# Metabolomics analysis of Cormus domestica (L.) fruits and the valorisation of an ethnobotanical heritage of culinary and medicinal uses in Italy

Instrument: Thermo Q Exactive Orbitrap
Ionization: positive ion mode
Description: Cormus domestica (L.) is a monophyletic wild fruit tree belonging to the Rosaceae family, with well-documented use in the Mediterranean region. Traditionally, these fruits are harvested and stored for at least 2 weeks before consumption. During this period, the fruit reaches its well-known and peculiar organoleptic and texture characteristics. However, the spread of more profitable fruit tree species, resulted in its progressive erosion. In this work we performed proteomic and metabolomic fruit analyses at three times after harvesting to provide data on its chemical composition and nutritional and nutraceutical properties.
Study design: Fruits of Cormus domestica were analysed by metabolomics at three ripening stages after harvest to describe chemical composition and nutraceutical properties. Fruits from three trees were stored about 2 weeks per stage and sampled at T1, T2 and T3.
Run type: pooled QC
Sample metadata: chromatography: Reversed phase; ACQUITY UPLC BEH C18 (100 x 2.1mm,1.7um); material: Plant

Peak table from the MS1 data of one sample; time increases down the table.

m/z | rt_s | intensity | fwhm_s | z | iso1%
295.2629 | 640 | 1.2e6 | 2 | - | -
249.1847 | 640 | 1.0e6 | 4 | - | -
75.0440 | 640 | 9.8e6 | 34 | - | -
479.3491 | 640 | 5.7e6 | 4 | 1 | 35
457.3670 | 640 | 3.2e6 | 3 | 1 | 33
376.3179 | 640 | 1.3e6 | 2 | - | -
177.1636 | 640 | 9.9e5 | 3 | - | -
445.3648 | 641 | 2.9e6 | 2 | 1 | 33
121.0170 | 641 | 2.1e6 | 97 | - | -
325.2712 | 641 | 5.7e6 | 4 | 1 | 19
584.4724 | 641 | 1.5e6 | 6 | - | -
220.9343 | 641 | 2.8e6 | 42 | - | -
540.4462 | 641 | 2.0e6 | 5 | - | -
313.2733 | 641 | 1.9e6 | 4 | 1 | 21
152.9469 | 641 | 1.8e6 | 14 | - | -
141.9583 | 641 | 1.1e6 | 4 | - | -
457.3494 | 642 | 9.2e6 | 5 | 1 | 29
501.3756 | 642 | 5.8e6 | 5 | 1 | 28
408.3679 | 642 | 1.8e6 | 5 | 1 | 30
452.3939 | 642 | 2.2e6 | 3 | 1 | 24
496.4201 | 642 | 2.1e6 | 5 | 1 | 29
104.1068 | 642 | 1.3e6 | 2 | - | -
268.2634 | 642 | 6.7e6 | 2 | 1 | 15
290.2450 | 642 | 5.2e6 | 2 | 1 | 20
364.3420 | 642 | 1.3e6 | 4 | - | -
541.4495 | 642 | 1.0e6 | 2 | - | -
341.3528 | 643 | 4.0e6 | 4 | 1 | 28
545.4013 | 643 | 3.6e6 | 6 | 1 | 38
384.2044 | 643 | 2.3e6 | 3 | - | -
484.3244 | 643 | 1.8e6 | 3 | 1 | 41
305.2793 | 643 | 1.8e6 | 3 | - | -
633.4538 | 643 | 1.6e6 | 5 | - | -
226.2162 | 643 | 1.6e6 | 2 | - | -
928.7724 | 643 | 1.4e6 | 2 | 1 | 91
458.1853 | 643 | 1.2e6 | 2 | - | -
441.8882 | 643 | 6.6e6 | 2 | 2 | 53
247.2419 | 643 | 5.6e6 | 2 | 1 | 27
647.5024 | 643 | 5.3e6 | 2 | 1 | 44
301.2523 | 643 | 5.2e6 | 2 | 2 | 43
76.0639 | 643 | 4.8e6 | 2 | - | -
434.2185 | 643 | 4.3e6 | 3 | - | -
70.5685 | 643 | 4.0e6 | 2 | - | -
394.1927 | 643 | 3.6e6 | 3 | - | -
582.5236 | 643 | 3.1e6 | 2 | 2 | 74
382.2793 | 643 | 2.9e6 | 3 | 1 | 32
589.4274 | 643 | 2.7e6 | 6 | 1 | 35
723.1583 | 643 | 2.5e6 | 1 | 2 | 87
671.4689 | 643 | 2.2e6 | 2 | 1 | 42
73.2394 | 643 | 2.1e6 | 2 | - | -
381.2070 | 643 | 2.0e6 | 2 | - | -
502.2064 | 643 | 2.0e6 | 3 | - | -
212.2006 | 643 | 1.8e6 | 2 | - | -
198.1849 | 643 | 1.7e6 | 2 | - | -
631.5251 | 643 | 1.5e6 | 2 | - | -
574.5349 | 643 | 1.4e6 | 2 | - | -
338.1987 | 643 | 1.3e6 | 2 | - | -
76.3148 | 643 | 1.2e6 | 2 | - | -
314.3049 | 643 | 1.1e6 | 2 | - | -
386.1994 | 643 | 1.1e6 | 2 | - | -
663.4753 | 643 | 1.0e6 | 2 | - | -
674.4698 | 643 | 9.9e5 | 2 | - | -
390.1975 | 643 | 9.0e6 | 3 | 1 | 32
325.3215 | 643 | 2.4e6 | 3 | - | -
184.1694 | 643 | 1.5e6 | 2 | - | -
301.6991 | 643 | 1.3e6 | 2 | - | -
306.8555 | 643 | 1.3e6 | 2 | - | -
114.0912 | 643 | 1.3e6 | 5 | - | -
437.3411 | 643 | 1.2e6 | 2 | - | -
284.5959 | 643 | 1.2e6 | 2 | - | -
279.9893 | 643 | 1.2e6 | 2 | - | -
240.2321 | 643 | 1.1e6 | 2 | - | -
83.0854 | 643 | 1.1e6 | 2 | - | -
70.8193 | 643 | 9.9e5 | 2 | - | -
367.2346 | 644 | 8.0e6 | 3 | 1 | 11
313.3205 | 644 | 6.0e6 | 3 | 1 | 22
382.2031 | 644 | 4.3e6 | 3 | 1 | 37
361.2348 | 644 | 4.0e6 | 3 | 1 | 28
440.2356 | 644 | 3.6e6 | 3 | - | -
356.2793 | 644 | 3.4e6 | 3 | - | -
800.6142 | 644 | 1.8e6 | 2 | 1 | 56
497.3620 | 644 | 1.1e6 | 1 | - | -
71.0855 | 644 | 1.1e6 | 2 | - | -
350.2531 | 644 | 3.8e6 | 3 | - | -
677.4794 | 644 | 1.2e6 | 5 | - | -
418.2406 | 644 | 1.1e6 | 2 | - | -
435.2223 | 644 | 1.1e6 | 2 | - | -
519.3438 | 644 | 3.8e6 | 2 | 1 | 30
634.5374 | 645 | 1.5e6 | 2 | 1 | 52
331.2841 | 645 | 2.4e6 | 2 | 1 | 18
447.3437 | 645 | 2.2e6 | 3 | 1 | 37
415.2361 | 645 | 2.1e6 | 2 | - | -
339.2888 | 645 | 2.1e6 | 2 | 1 | 21
357.2993 | 645 | 1.8e6 | 2 | 1 | 27
421.2532 | 645 | 1.7e6 | 2 | - | -
348.3100 | 645 | 1.1e6 | 2 | - | -
441.2520 | 645 | 1.1e6 | 2 | - | -
313.2730 | 646 | 1.2e6 | 3 | - | -
573.5323 | 646 | 2.0e6 | 2 | - | -
354.2314 | 646 | 1.2e6 | 2 | - | -
347.2555 | 647 | 1.6e6 | 5 | 1 | 24
325.2111 | 648 | 6.7e6 | 2 | 1 | 21
319.1941 | 648 | 4.0e6 | 2 | 1 | 17
343.1607 | 648 | 2.6e6 | 2 | 1 | 22
365.1996 | 648 | 2.0e6 | 2 | 1 | 23
393.1982 | 648 | 1.9e6 | 2 | 1 | 24
351.2204 | 648 | 1.7e6 | 2 | 1 | 18
335.1662 | 648 | 1.3e6 | 2 | - | -
384.3103 | 648 | 1.3e6 | 3 | 1 | 25
335.2428 | 648 | 1.3e6 | 2 | 1 | 33
387.1813 | 648 | 1.2e6 | 2 | - | -
347.1561 | 648 | 1.1e6 | 2 | - | -
249.1846 | 648 | 5.4e6 | 3 | 1 | 15
361.2345 | 648 | 4.6e6 | 2 | 1 | 21
265.1795 | 648 | 1.0e6 | 3 | - | -
483.3803 | 648 | 2.7e6 | 2 | 1 | 32
308.2945 | 649 | 6.6e6 | 2 | 1 | 22
374.3262 | 649 | 2.1e6 | 2 | 1 | 23
369.2971 | 649 | 4.6e6 | 2 | 1 | 20
413.3233 | 649 | 4.0e6 | 2 | 1 | 27
325.2710 | 649 | 3.4e6 | 2 | 1 | 22
357.2996 | 649 | 2.4e6 | 2 | 1 | 24
466.5342 | 649 | 2.3e6 | 2 | 1 | 31
395.2553 | 649 | 2.0e6 | 2 | 1 | 22
441.2520 | 649 | 1.8e6 | 2 | 1 | 22
447.2689 | 649 | 1.6e6 | 2 | 1 | 22
339.2887 | 649 | 1.1e6 | 2 | - | -
292.2609 | 649 | 4.9e6 | 2 | 1 | 21
270.2789 | 649 | 3.7e6 | 2 | - | -
337.2709 | 649 | 1.2e6 | 3 | - | -
509.3598 | 650 | 2.2e6 | 2 | 1 | 37
228.1956 | 650 | 5.9e6 | 2 | 1 | 13
250.1775 | 650 | 4.7e6 | 2 | 1 | 13
104.1068 | 651 | 5.3e6 | 2 | - | -
367.2815 | 651 | 1.5e6 | 3 | 1 | 21
524.3709 | 651 | 1.1e6 | 2 | 1 | 31
546.3524 | 651 | 1.1e6 | 2 | 1 | 34
475.4118 | 652 | 1.4e6 | 3 | 1 | 35
406.3286 | 653 | 1.8e6 | 3 | 1 | 21
141.9584 | 653 | 1.3e6 | 9 | - | -
377.2115 | 653 | 1.2e6 | 6 | - | -
296.2946 | 653 | 7.0e6 | 2 | 1 | 21
305.2448 | 653 | 1.4e6 | 2 | 1 | 18
323.2554 | 653 | 2.2e6 | 2 | 1 | 21
408.3079 | 654 | 5.9e6 | 2 | 1 | 22
228.1955 | 654 | 3.5e6 | 2 | 1 | 16
250.1774 | 655 | 3.2e6 | 2 | - | -
141.9584 | 655 | 1.3e6 | 5 | - | -
406.2524 | 655 | 1.1e6 | 2 | - | -
379.3178 | 655 | 3.4e6 | 2 | 1 | 22
149.0230 | 655 | 1.4e6 | 7 | - | -
306.2765 | 656 | 3.9e6 | 2 | 1 | 21
284.2945 | 656 | 3.7e6 | 3 | - | -
417.3698 | 656 | 3.1e6 | 2 | 1 | 27
349.2710 | 657 | 1.8e6 | 2 | 1 | 24
413.3022 | 657 | 9.7e6 | 4 | 1 | 30
429.2760 | 657 | 1.5e6 | 4 | 1 | 34
408.3468 | 657 | 1.2e6 | 4 | 1 | 26
327.2204 | 657 | 2.8e6 | 2 | - | -
341.2000 | 657 | 1.4e6 | 2 | - | -
625.5872 | 657 | 1.3e6 | 2 | 1 | 46
204.0557 | 658 | 3.9e6 | 186 | - | -
447.3804 | 658 | 1.6e6 | 3 | 1 | 34
515.3911 | 658 | 1.2e6 | 2 | 1 | 32
471.3651 | 659 | 1.4e6 | 2 | 1 | 24
141.9583 | 659 | 1.3e6 | 2 | - | -
427.3389 | 659 | 1.3e6 | 2 | 1 | 36
467.2436 | 659 | 1.2e6 | 2 | 1 | 29
383.3127 | 659 | 1.1e6 | 2 | - | -
508.5810 | 660 | 1.7e6 | 3 | 1 | 42
353.2360 | 661 | 2.6e6 | 2 | 1 | 21
381.2972 | 661 | 2.2e6 | 2 | - | -
367.2152 | 661 | 2.2e6 | 2 | - | -
321.2097 | 661 | 1.7e6 | 2 | - | -
141.9583 | 661 | 1.2e6 | 3 | - | -
327.2270 | 661 | 1.1e6 | 2 | - | -
345.1762 | 661 | 1.1e6 | 2 | - | -
389.1966 | 661 | 1.0e6 | 2 | - | -
464.3730 | 662 | 9.5e6 | 2 | 1 | 30
181.0493 | 662 | 9.1e6 | 2 | 1 | 13
279.1589 | 662 | 7.7e6 | 2 | 1 | 13
475.2360 | 662 | 5.4e6 | 2 | 1 | 35
422.3260 | 662 | 4.2e6 | 1 | 1 | 22
121.0282 | 662 | 2.6e6 | 2 | - | -
167.0336 | 662 | 2.4e6 | 2 | - | -
113.1322 | 662 | 2.0e6 | 2 | - | -
103.3152 | 662 | 1.6e6 | 2 | - | -
798.5869 | 662 | 1.5e6 | 1 | 1 | 49
89.2798 | 662 | 1.4e6 | 2 | - | -
819.5166 | 662 | 1.3e6 | 2 | 1 | 50
491.2848 | 662 | 1.3e6 | 2 | 1 | 41
71.0855 | 662 | 1.2e6 | 2 | - | -
89.2816 | 662 | 1.2e6 | 1 | - | -
503.1989 | 662 | 1.1e6 | 2 | - | -
722.5684 | 662 | 1.1e6 | 2 | 1 | 40
491.2089 | 662 | 1.1e6 | 2 | - | -
466.3517 | 662 | 1.1e6 | 2 | - | -
459.2579 | 662 | 1.0e6 | 2 | - | -
499.2027 | 662 | 2.1e6 | 2 | 1 | 36
507.2623 | 662 | 1.8e6 | 2 | - | -
410.2581 | 662 | 1.5e6 | 1 | - | -
549.2402 | 662 | 1.4e6 | 2 | - | -
478.3884 | 662 | 1.3e6 | 2 | 1 | 36
400.2722 | 662 | 1.2e6 | 2 | - | -
87.0612 | 662 | 1.1e6 | 2 | - | -
87.0629 | 662 | 1.0e6 | 2 | - | -
432.3679 | 662 | 6.0e6 | 2 | 1 | 21
400.3414 | 662 | 4.7e6 | 2 | 1 | 18
259.1902 | 662 | 4.0e6 | 2 | 1 | 16
402.3578 | 662 | 2.9e6 | 2 | - | -
147.0649 | 662 | 2.2e6 | 3 | - | -
439.3571 | 662 | 2.0e6 | 2 | 1 | 33
101.0596 | 662 | 1.4e6 | 2 | - | -
175.0963 | 662 | 1.3e6 | 2 | - | -
461.2845 | 663 | 7.3e6 | 2 | 1 | 29
455.2675 | 663 | 6.9e6 | 2 | 1 | 25
430.3886 | 663 | 3.7e6 | 2 | 1 | 28
479.2340 | 663 | 1.8e6 | 2 | 1 | 24
143.0701 | 663 | 1.7e6 | 3 | - | -
439.2899 | 663 | 1.4e6 | 2 | 1 | 39
98.3231 | 663 | 1.4e6 | 2 | - | -
825.5693 | 663 | 1.0e6 | 2 | - | -
273.2057 | 663 | 1.0e6 | 2 | - | -
409.2710 | 663 | 7.3e6 | 3 | 1 | 25
781.5433 | 663 | 1.6e6 | 2 | 1 | 49
737.5169 | 663 | 2.3e6 | 2 | 1 | 50
732.5614 | 663 | 1.2e6 | 2 | 1 | 56
693.4907 | 664 | 4.3e6 | 2 | 1 | 37
177.9805 | 664 | 1.9e6 | 22 | - | -
688.5356 | 664 | 1.2e6 | 2 | 1 | 55
649.4645 | 664 | 4.7e6 | 2 | 1 | 40
149.0230 | 664 | 4.1e6 | 2 | - | -
644.5093 | 664 | 1.6e6 | 2 | 1 | 38
141.9583 | 664 | 1.3e6 | 3 | - | -
605.4383 | 665 | 6.0e6 | 2 | 1 | 43
473.3596 | 665 | 2.4e6 | 2 | 1 | 30
561.4122 | 665 | 5.1e6 | 2 | 1 | 35
517.3859 | 665 | 4.6e6 | 2 | 1 | 36
600.4833 | 665 | 1.2e6 | 2 | - | -
556.4572 | 665 | 1.0e6 | 2 | - | -
338.3414 | 666 | 1.4e6 | 2 | - | -
449.2892 | 666 | 8.2e6 | 2 | 1 | 29
536.6123 | 666 | 2.0e6 | 3 | 1 | 44
487.2452 | 666 | 1.3e6 | 2 | 1 | 28
841.5792 | 666 | 1.1e6 | 2 | 1 | 63
539.2587 | 666 | 1.1e6 | 2 | - | -
358.3077 | 666 | 1.0e6 | 2 | - | -
338.2839 | 667 | 1.1e6 | 2 | - | -
668.6179 | 668 | 1.1e6 | 2 | 1 | 44
141.9583 | 670 | 1.2e6 | 2 | - | -
324.3258 | 671 | 5.1e6 | 2 | 1 | 22
346.3077 | 671 | 3.4e6 | 2 | 1 | 21
141.9583 | 672 | 1.2e6 | 2 | - | -
141.9583 | 673 | 1.2e6 | 2 | - | -
565.4071 | 674 | 1.0e6 | 2 | - | -
350.3414 | 674 | 1.3e6 | 3 | 1 | 36
225.0341 | 674 | 1.0e6 | 148 | - | -
334.3077 | 675 | 1.9e6 | 2 | 1 | 22
442.3004 | 675 | 9.1e6 | 8 | - | -
312.3258 | 675 | 1.9e6 | 2 | 1 | 22
464.3730 | 675 | 1.7e6 | 9 | 1 | 34
149.0229 | 675 | 1.9e6 | 2 | - | -
397.3309 | 675 | 1.0e6 | 2 | - | -
478.3886 | 676 | 2.3e6 | 7 | - | -
355.2518 | 676 | 1.2e6 | 2 | - | -
553.4069 | 676 | 1.2e6 | 2 | 1 | 30
141.9583 | 676 | 1.1e6 | 4 | - | -
457.2709 | 677 | 1.9e6 | 7 | - | -
443.3034 | 677 | 1.5e6 | 7 | - | -
149.0230 | 678 | 1.8e6 | 2 | - | -
579.4225 | 678 | 2.1e6 | 2 | 1 | 35
376.2973 | 678 | 1.6e6 | 2 | 1 | 28
383.3990 | 678 | 1.2e6 | 2 | 1 | 25
422.2937 | 678 | 1.1e6 | 2 | - | -
441.3722 | 679 | 3.0e6 | 2 | 1 | 30
149.0230 | 680 | 2.2e6 | 6 | - | -
455.3126 | 681 | 3.7e6 | 6 | 1 | 28
141.9583 | 681 | 1.2e6 | 3 | - | -
141.9583 | 682 | 1.2e6 | 2 | - | -
201.0367 | 682 | 1.2e6 | 145 | - | -
425.3596 | 687 | 9.9e5 | 2 | - | -
427.3778 | 689 | 6.2e6 | 2 | 1 | 27
465.3336 | 689 | 2.5e6 | 2 | 1 | 31
472.4356 | 689 | 1.8e6 | 2 | 1 | 31
444.4043 | 689 | 1.6e6 | 3 | 1 | 35
352.3570 | 690 | 2.4e6 | 2 | 1 | 25
374.3390 | 690 | 1.9e6 | 2 | 1 | 26
407.3491 | 690 | 1.7e6 | 3 | 1 | 27
141.9583 | 690 | 1.1e6 | 3 | - | -
536.1648 | 690 | 1.7e6 | 2 | 1 | 49
447.3441 | 692 | 3.5e6 | 5 | 1 | 28
469.3284 | 692 | 3.9e6 | 2 | 1 | 31
433.3647 | 692 | 2.3e6 | 3 | 1 | 30
149.0230 | 692 | 1.7e6 | 12 | - | -
141.9583 | 693 | 1.1e6 | 3 | - | -
427.3778 | 694 | 3.4e6 | 2 | 1 | 25
394.3463 | 694 | 3.2e6 | 2 | 1 | 30
465.3336 | 694 | 1.5e6 | 2 | 1 | 28
429.3722 | 695 | 2.6e6 | 2 | 1 | 26
441.3333 | 695 | 2.3e6 | 2 | 1 | 29
141.9583 | 696 | 1.1e6 | 3 | - | -
162.9915 | 696 | 1.1e6 | 5 | - | -
368.3883 | 697 | 1.5e6 | 2 | 1 | 29
390.3702 | 697 | 1.1e6 | 2 | - | -
149.0229 | 698 | 1.7e6 | 2 | - | -
304.2997 | 699 | 1.4e6 | 3 | - | -
469.3284 | 703 | 1.5e6 | 2 | 1 | 30
149.0229 | 704 | 1.6e6 | 3 | - | -
917.7194 | 704 | 1.1e6 | 10 | - | -
610.1835 | 704 | 5.7e6 | 2 | 1 | 53
615.1390 | 704 | 1.7e6 | 2 | 1 | 55
141.9583 | 704 | 1.1e6 | 3 | - | -
149.0229 | 705 | 2.0e6 | 1 | - | -
631.5741 | 707 | 1.4e6 | 2 | 1 | 47
599.4275 | 707 | 7.3e6 | 2 | 1 | 34
162.9914 | 707 | 1.1e6 | 10 | - | -
863.6634 | 709 | 1.5e6 | 8 | - | -
861.6568 | 710 | 7.9e6 | 9 | 1 | 60
149.0229 | 710 | 1.8e6 | 5 | - | -
141.9583 | 711 | 1.1e6 | 3 | - | -
657.5057 | 712 | 1.3e6 | 3 | 1 | 47
149.0069 | 714 | 1.0e6 | 22 | - | -
684.2024 | 717 | 2.3e6 | 2 | 1 | 65
782.5687 | 718 | 2.0e6 | 2 | 1 | 47
804.5505 | 718 | 1.5e6 | 3 | 1 | 57
740.5218 | 718 | 1.4e6 | 2 | 1 | 43
762.5039 | 718 | 9.9e5 | 3 | 1 | 45
901.7245 | 719 | 6.9e6 | 15 | 1 | 66
149.0230 | 719 | 1.7e6 | 14 | - | -
917.6982 | 719 | 1.3e6 | 7 | 1 | 73
705.3555 | 721 | 1.7e6 | 3 | 1 | 43
959.6571 | 721 | 1.1e6 | 3 | 1 | 69
606.4722 | 721 | 8.8e6 | 3 | 1 | 40
637.3681 | 721 | 7.0e6 | 3 | 1 | 40
592.4566 | 721 | 5.9e6 | 2 | 1 | 46
585.3546 | 721 | 5.0e6 | 3 | 1 | 35
620.4879 | 721 | 2.9e6 | 2 | 1 | 41
305.1383 | 721 | 1.9e6 | 2 | 1 | 23
631.3508 | 721 | 1.7e6 | 3 | 1 | 44
225.0392 | 721 | 1.5e6 | 2 | - | -
193.0129 | 721 | 1.4e6 | 2 | - | -
337.1642 | 721 | 1.4e6 | 2 | 1 | 32
341.2159 | 721 | 1.3e6 | 2 | 2 | 51
655.3178 | 721 | 1.0e6 | 2 | 1 | 52
1043.7877 | 722 | 1.8e6 | 2 | 1 | 67
475.4139 | 722 | 1.2e6 | 3 | - | -
492.4406 | 723 | 2.3e6 | 3 | 1 | 31
708.5110 | 723 | 2.3e6 | 3 | 1 | 47
722.5265 | 723 | 6.3e6 | 3 | 1 | 53
663.4528 | 723 | 5.4e6 | 2 | 1 | 45
513.3700 | 723 | 2.9e6 | 3 | 1 | 38
736.5420 | 723 | 2.6e6 | 3 | 1 | 49
701.4086 | 723 | 1.1e6 | 2 | 1 | 39
149.0229 | 725 | 1.6e6 | 3 | - | -
463.4479 | 728 | 1.5e6 | 2 | 1 | 31
877.7244 | 729 | 3.1e6 | 15 | 1 | 63
149.0229 | 730 | 1.7e6 | 3 | - | -
758.5687 | 731 | 3.1e6 | 3 | 1 | 48
780.5506 | 731 | 2.8e6 | 3 | 1 | 42
398.7614 | 731 | 1.4e6 | 2 | 2 | 55
716.5217 | 731 | 2.6e6 | 3 | 1 | 41
738.5035 | 731 | 2.2e6 | 3 | 1 | 43
377.7379 | 731 | 1.8e6 | 3 | 2 | 32
149.0059 | 732 | 9.8e5 | 17 | - | -
758.2211 | 732 | 1.0e6 | 2 | 1 | 67
181.0831 | 735 | 1.0e6 | 129 | - | -
149.0230 | 735 | 1.7e6 | 5 | - | -
149.0229 | 736 | 1.5e6 | 2 | - | -
261.1306 | 737 | 1.3e6 | 140 | - | -
217.1043 | 738 | 2.1e6 | 129 | - | -
304.2996 | 738 | 1.4e6 | 12 | - | -
149.0230 | 739 | 1.5e6 | 5 | - | -
225.1093 | 739 | 1.8e6 | 149 | - | -
239.1613 | 742 | 1.7e6 | 129 | - | -
227.9544 | 744 | 1.1e6 | 108 | - | -
149.0230 | 745 | 2.1e6 | 3 | - | -
639.4952 | 745 | 8.7e6 | 3 | 1 | 42
498.9006 | 745 | 2.0e6 | 102 | - | -
634.8754 | 745 | 1.2e6 | 91 | - | -
560.8710 | 745 | 1.1e6 | 95 | - | -
655.4692 | 745 | 1.1e6 | 2 | 1 | 41
919.7135 | 745 | 1.4e6 | 14 | - | -
162.9914 | 746 | 1.2e6 | 53 | - | -
131.1622 | 747 | 1.4e6 | 182 | - | -
149.0229 | 747 | 1.5e6 | 3 | - | -
120.1017 | 747 | 9.9e5 | 123 | - | -
204.9568 | 747 | 1.5e6 | 116 | - | -
903.7401 | 749 | 6.5e6 | 15 | 1 | 63
237.1094 | 749 | 1.2e6 | 124 | - | -
177.9805 | 749 | 3.0e6 | 94 | - | -
149.0065 | 750 | 9.9e5 | 12 | - | -
241.1406 | 752 | 1.3e6 | 123 | - | -
149.0228 | 753 | 1.5e6 | 2 | - | -
281.0481 | 754 | 3.2e6 | 124 | - | -
255.1563 | 754 | 1.8e6 | 129 | - | -
272.9441 | 754 | 1.2e6 | 118 | - | -
211.0937 | 754 | 1.1e6 | 128 | - | -
566.8881 | 755 | 1.3e6 | 98 | - | -
216.9223 | 755 | 1.1e6 | 58 | - | -
294.9386 | 757 | 4.0e6 | 106 | - | -
149.0229 | 758 | 1.5e6 | 4 | - | -
